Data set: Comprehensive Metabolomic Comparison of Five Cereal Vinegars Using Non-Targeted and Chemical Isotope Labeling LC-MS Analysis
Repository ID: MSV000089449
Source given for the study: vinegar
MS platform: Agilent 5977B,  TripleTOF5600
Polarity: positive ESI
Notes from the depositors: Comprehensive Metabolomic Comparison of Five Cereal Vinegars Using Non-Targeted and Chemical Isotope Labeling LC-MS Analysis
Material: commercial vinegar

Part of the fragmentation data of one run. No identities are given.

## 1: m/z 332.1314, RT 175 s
55.0569 56
72.0825 288
82.0658 39
88.0404 40
118.0858 41
127.0866 144
142.0876 284
169.0947 65
187.1076 999
215.1048 112

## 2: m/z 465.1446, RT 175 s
98.9765 76
143.0063 80
189.0045 328
189.0408 126
261.0630 999
307.0430 82
318.1018 74
333.0818 307
429.1228 54
448.1115 60

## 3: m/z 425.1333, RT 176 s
98.9763 141
131.0029 231
143.0016 114
167.1178 126
189.0056 402
189.0441 122
191.0233 621
261.0652 999
263.0468 341
333.0848 332

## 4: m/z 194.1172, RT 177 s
68.0464 37
70.0665 999
77.0409 62
83.0501 46
107.0521 212
135.0446 163
148.0422 37
148.0823 43
148.1143 37
152.0684 37

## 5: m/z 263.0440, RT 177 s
56.9674 189
71.9526 59
82.9815 151
97.9671 28
98.9747 543
100.9912 93
112.9930 131
131.0007 999
189.1005 31
191.0219 866

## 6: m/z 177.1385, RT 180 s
80.0507 51
107.0607 73
108.0681 195
121.0754 124
134.0844 52
135.0910 828
136.0987 146
147.0912 73
149.1066 438
177.1373 999

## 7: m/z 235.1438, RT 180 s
133.0757 58
147.0887 65
161.1063 102
163.1205 112
173.1052 43
175.1215 246
189.1371 145
193.0956 110
220.1168 59
235.1434 999

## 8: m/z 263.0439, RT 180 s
56.9682 178
69.0706 48
82.9834 156
86.0983 331
98.9758 438
112.9915 85
131.0011 999
133.0307 42
143.0040 49
191.0227 819

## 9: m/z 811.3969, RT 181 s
216.0980 60
257.1252 121
258.1089 109
275.1384 144
327.1300 65
490.2250 154
665.3188 288
793.3741 62
794.3884 62
811.3914 999

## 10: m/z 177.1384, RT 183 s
93.0579 27
107.0615 28
108.0677 95
121.0750 49
134.0836 37
135.0896 444
136.0980 69
147.0935 30
149.1048 182
177.1366 999

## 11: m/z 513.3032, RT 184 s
84.0837 58
129.1049 150
301.1488 52
349.0731 65
400.2036 38
400.2238 73
414.2131 73
414.2339 188
421.1029 47
513.2958 999

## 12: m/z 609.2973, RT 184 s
110.0705 76
195.0918 46
314.1538 67
405.2284 85
433.2221 137
538.2631 52
591.2698 85
591.3055 52
607.3732 39
609.3007 999

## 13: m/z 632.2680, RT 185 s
70.0662 71
155.0819 90
169.0621 41
297.1176 145
336.1562 999
394.1724 39
423.1891 42
451.1907 106
464.1960 33
632.2742 268

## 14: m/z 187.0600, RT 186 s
50.0194 155
53.0411 399
55.9362 382
69.0361 999
81.0315 658
97.0305 324
145.0768 836
156.0722 365
157.0743 549
158.0815 184

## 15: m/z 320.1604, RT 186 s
70.0667 999
72.0841 87
120.0815 325
131.9508 110
192.0923 89
202.0898 76
217.1330 353
223.1041 206
245.1264 134
302.1366 74

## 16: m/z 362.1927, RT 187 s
72.0471 267
72.0832 339
84.0463 119
118.0481 247
132.1007 139
145.0626 114
217.1169 999
245.1094 181
326.1761 109
344.1681 176

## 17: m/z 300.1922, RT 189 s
70.0662 999
86.0992 160
141.0992 271
152.0694 90
169.0952 117
207.9924 86
229.1560 771
236.1318 266
282.1330 212
283.1774 146

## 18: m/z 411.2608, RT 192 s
70.0674 280
72.0828 101
116.0722 101
171.1496 80
176.9999 18
199.1423 32
213.1237 999
243.0448 33
319.0614 11
393.2058 14

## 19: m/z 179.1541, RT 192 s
77.0404 171
91.0497 124
95.0587 127
109.0781 951
119.0622 284
123.0464 289
151.0417 999
161.0174 165
161.0828 248
163.0852 166

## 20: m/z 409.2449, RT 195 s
70.0671 384
98.0619 152
126.0544 180
128.9843 168
174.9895 275
195.1119 118
215.1384 999
247.0484 348
312.1894 941
409.2405 984

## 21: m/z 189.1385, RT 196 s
131.0608 51
145.0800 45
147.0906 247
148.0979 44
159.0900 70
160.1014 46
161.1036 74
173.1065 110
187.1231 105
189.1388 999

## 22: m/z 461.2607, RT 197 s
72.0823 73
86.0980 308
128.1066 110
148.0608 158
173.1274 999
201.1206 518
229.0782 61
261.1425 833
314.1974 75
461.2592 298

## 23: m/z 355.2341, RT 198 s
69.0724 151
86.0968 999
162.0796 57
196.0620 58
199.1830 601
227.1752 191
242.1444 105
242.1582 58
263.0885 85
266.9930 226

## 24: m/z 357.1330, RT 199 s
97.9914 187
116.0735 76
138.0219 222
152.0363 290
154.0526 193
171.1131 52
198.0436 999
216.0548 108
269.1209 81
357.1368 268

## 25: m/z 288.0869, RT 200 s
53.0429 142
70.0672 49
81.0350 999
94.0290 45
103.0543 137
107.0487 48
140.0339 42
152.0380 45
198.0406 40
288.0844 235

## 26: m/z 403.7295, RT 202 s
84.0465 124
86.0975 469
110.0706 311
131.1183 265
162.1016 118
207.1226 134
233.1455 147
235.1174 999
242.1463 206
363.1663 397

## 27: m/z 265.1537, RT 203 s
89.0400 188
117.0330 349
131.0507 99
145.0260 776
145.0849 78
149.0572 158
177.0554 999
219.1448 88
248.1291 110
265.1571 351

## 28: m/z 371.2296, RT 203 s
70.0661 191
73.0486 245
86.0983 92
187.1082 317
248.9859 154
250.9655 474
265.0190 156
266.9971 999
281.0495 185
355.0714 308

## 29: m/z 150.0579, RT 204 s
56.0533 869
61.0137 999
65.0404 96
67.0612 184
74.0244 77
74.0666 103
87.0301 181
104.0574 122
107.0485 124
133.0323 276

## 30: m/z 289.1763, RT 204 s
55.0566 64
56.0515 75
67.0559 42
82.0671 36
84.0815 526
130.0862 999
132.0979 38
144.1005 220
182.0818 66
211.0916 36

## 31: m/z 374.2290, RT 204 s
69.0725 54
84.0435 34
86.0975 999
114.0881 36
130.0470 85
148.0597 220
199.1787 683
227.1759 301
261.1414 441
374.2320 37

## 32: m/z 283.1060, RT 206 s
70.0690 351
74.0070 144
156.0723 210
175.0888 999
177.0973 670
193.1785 233
195.1055 468
195.1252 468
201.0871 119
223.0990 251

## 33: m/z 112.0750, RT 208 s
55.9352 70
56.9666 999
70.0626 26
70.9406 79
71.9516 132
82.9800 212

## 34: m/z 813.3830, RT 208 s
209.0933 172
328.1907 485
404.1761 239
491.1998 264
492.2122 396
520.2650 679
537.2595 138
538.2723 345
667.3257 999
795.3336 252

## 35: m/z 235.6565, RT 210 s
55.0581 355
70.0665 999
72.0832 467
112.0863 83
116.0688 188
136.0754 100
169.1274 88
197.1257 100
211.1489 157
228.1866 136

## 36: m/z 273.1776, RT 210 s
55.0568 237
71.0490 217
72.0828 999
99.0445 850
152.1127 115
164.1046 200
170.1196 203
184.0763 137
186.0875 213
210.1025 135

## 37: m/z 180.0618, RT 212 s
53.0431 226
56.9678 410
77.0403 409
79.0530 552
84.0819 214
93.0583 225
132.0449 268
150.0880 999
151.0974 430
164.0720 298

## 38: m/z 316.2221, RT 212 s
69.0712 90
70.0675 204
84.0465 89
86.0980 999
158.0813 90
159.0824 68
185.0903 52
199.1799 445
203.1409 114
227.1749 95

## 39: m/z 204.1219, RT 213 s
69.0737 39
86.0987 999
130.0686 71
131.0498 47
158.0544 39
158.0641 39
172.0746 302
173.0753 41
173.0851 41
187.0945 127

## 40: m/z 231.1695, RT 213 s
53.0429 18
55.0579 453
56.0523 33
57.0605 79
72.0829 999
86.0978 104
132.1031 53
185.1685 12
231.1685 26

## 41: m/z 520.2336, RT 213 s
70.0665 99
120.0818 120
175.1161 72
241.0922 113
244.1284 86
261.1025 118
279.1373 305
280.1419 137
281.1306 306
520.2360 999

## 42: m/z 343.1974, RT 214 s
70.0679 999
166.0831 267
167.0803 215
187.1105 139
200.1380 138
212.1001 885
229.1197 246
246.1470 173
280.1662 277
343.1984 376

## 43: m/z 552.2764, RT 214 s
110.0713 277
179.0887 79
221.1041 72
239.1232 112
249.0962 294
267.1051 999
352.1828 97
380.1731 114
380.1925 757
552.2735 753

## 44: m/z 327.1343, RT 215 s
77.0402 128
91.0558 187
107.0493 516
119.0466 177
123.0804 120
136.0752 999
146.0635 146
221.0911 236
299.1430 175
327.1357 293

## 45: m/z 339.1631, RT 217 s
84.0459 388
86.0947 295
129.0658 421
131.0020 409
156.0801 198
177.0545 211
179.0869 354
184.0693 413
197.1323 427
339.1615 999

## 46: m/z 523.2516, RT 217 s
120.0807 186
166.0865 170
200.1032 340
257.1249 246
262.1902 274
306.1390 288
324.1533 168
358.1786 259
505.2380 554
523.2527 999

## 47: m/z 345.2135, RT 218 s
55.0568 114
72.0823 564
86.0961 999
129.1013 307
143.1185 368
157.0947 140
171.1126 429
175.1066 301
189.1215 168
229.0944 112

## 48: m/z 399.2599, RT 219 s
70.0671 308
72.0814 29
86.0985 57
167.0869 82
185.1636 195
187.1073 999
263.0999 34
307.0724 37
381.1310 25
399.2583 51

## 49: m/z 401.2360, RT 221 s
70.0670 999
72.0831 552
110.0720 675
167.0927 478
171.1492 632
215.1390 571
292.1430 484
302.1698 749
389.1834 516
389.2010 529

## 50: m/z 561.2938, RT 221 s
156.0776 34
236.1239 26
253.1290 32
254.1357 31
336.1876 35
433.2443 109
516.2788 119
544.2727 47
559.4979 28
561.2925 999

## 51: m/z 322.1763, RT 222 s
55.0567 60
72.0821 259
77.0372 36
103.0549 119
120.0803 999
219.1490 325
223.1038 243
247.1411 56
276.1010 45
304.1096 29

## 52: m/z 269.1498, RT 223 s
82.9798 85
98.9760 53
109.0785 177
131.0008 193
139.0483 63
155.0816 503
177.0073 250
223.1516 120
233.0485 150
269.1466 999

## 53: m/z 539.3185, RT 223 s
70.0677 85
130.0500 37
147.0737 142
169.1331 96
197.1259 131
227.0966 41
244.1268 607
343.1929 58
440.2453 35
539.3148 999

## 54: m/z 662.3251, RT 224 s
156.0783 64
181.0982 30
209.0966 28
227.1119 41
323.1352 135
408.2271 124
436.2253 36
507.2598 29
644.3032 29
662.3231 999

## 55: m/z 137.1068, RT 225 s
53.0423 233
55.0572 324
69.0715 142
80.0509 435
94.0657 143
96.0810 224
121.0755 216
122.0838 173
135.0915 132
137.1062 999

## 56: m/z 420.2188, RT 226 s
96.0411 75
119.0622 51
183.1199 48
202.0869 50
210.1130 745
211.1138 999
218.0908 78
323.1130 105
402.1756 47
420.2238 48

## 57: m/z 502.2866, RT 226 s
70.0676 231
155.0805 252
173.0904 184
191.0999 83
270.1389 144
270.1516 130
288.1556 999
341.1458 61
484.2522 97
502.2916 270

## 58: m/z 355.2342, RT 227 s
86.0970 999
130.9991 309
159.0795 341
185.1067 429
191.0261 498
199.0699 572
199.1834 763
239.1446 627
242.1420 841
266.9923 441

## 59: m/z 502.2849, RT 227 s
70.0688 124
86.0975 64
127.0856 77
155.0804 149
173.0924 120
191.0980 79
270.1394 117
270.1533 113
288.1565 999
389.1889 90

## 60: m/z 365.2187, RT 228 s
149.1105 54
151.1229 93
163.1225 131
164.1294 75
191.1221 39
247.0526 31
262.1921 999
308.2002 45
347.1793 23
365.2160 710
